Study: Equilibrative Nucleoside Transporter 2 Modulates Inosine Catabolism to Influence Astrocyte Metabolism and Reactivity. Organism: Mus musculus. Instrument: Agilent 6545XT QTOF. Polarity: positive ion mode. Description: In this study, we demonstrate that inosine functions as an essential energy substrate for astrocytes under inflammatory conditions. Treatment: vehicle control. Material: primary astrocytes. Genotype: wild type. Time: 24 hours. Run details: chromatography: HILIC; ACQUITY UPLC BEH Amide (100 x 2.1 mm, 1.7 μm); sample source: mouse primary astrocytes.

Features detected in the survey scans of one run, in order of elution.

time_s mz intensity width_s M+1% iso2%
153 186.075 3.3e2 3 - -
153 140.126 3.2e2 8 - -
153 159.989 2.8e2 2 - -
154 394.121 1.2e3 3 - -
154 205.993 6.4e2 4 - -
154 237.036 5.7e2 3 - -
154 157.043 4.7e2 2 - -
154 86.006 4.6e2 3 - -
154 204.086 4.4e2 9 - -
154 113.115 3.8e2 11 - -
154 132.012 3.4e2 3 - -
154 391.073 3.3e2 2 - -
154 144.927 5.4e2 11 - -
154 215.102 3.4e2 3 - -
154 290.063 2.5e2 2 - -
155 96.068 5.4e2 5 - -
155 154.086 4.1e2 41 - -
155 360.179 1.2e3 2 - -
155 241.079 1.0e3 2 - -
155 297.159 9.3e2 2 - -
155 393.089 7.5e2 2 - -
155 100.040 6.6e2 4 - -
155 568.157 5.4e2 2 - -
155 276.143 4.5e2 2 - -
155 299.044 4.1e2 2 - -
155 294.154 3.7e2 2 - -
156 283.069 1.2e3 2 23 -
156 160.096 7.8e2 4 - -
156 169.086 7.7e2 33 - -
156 98.060 5.3e2 15 - -
156 155.107 4.2e2 17 - -
156 88.076 4.0e2 6 - -
156 303.185 9.1e2 4 - -
156 128.070 7.9e2 30 - -
156 121.101 7.3e2 25 - -
156 101.060 7.2e2 42 - -
156 130.086 6.7e2 15 - -
156 73.065 6.0e2 8 - -
156 144.065 5.1e2 9 - -
156 80.050 3.8e2 23 - -
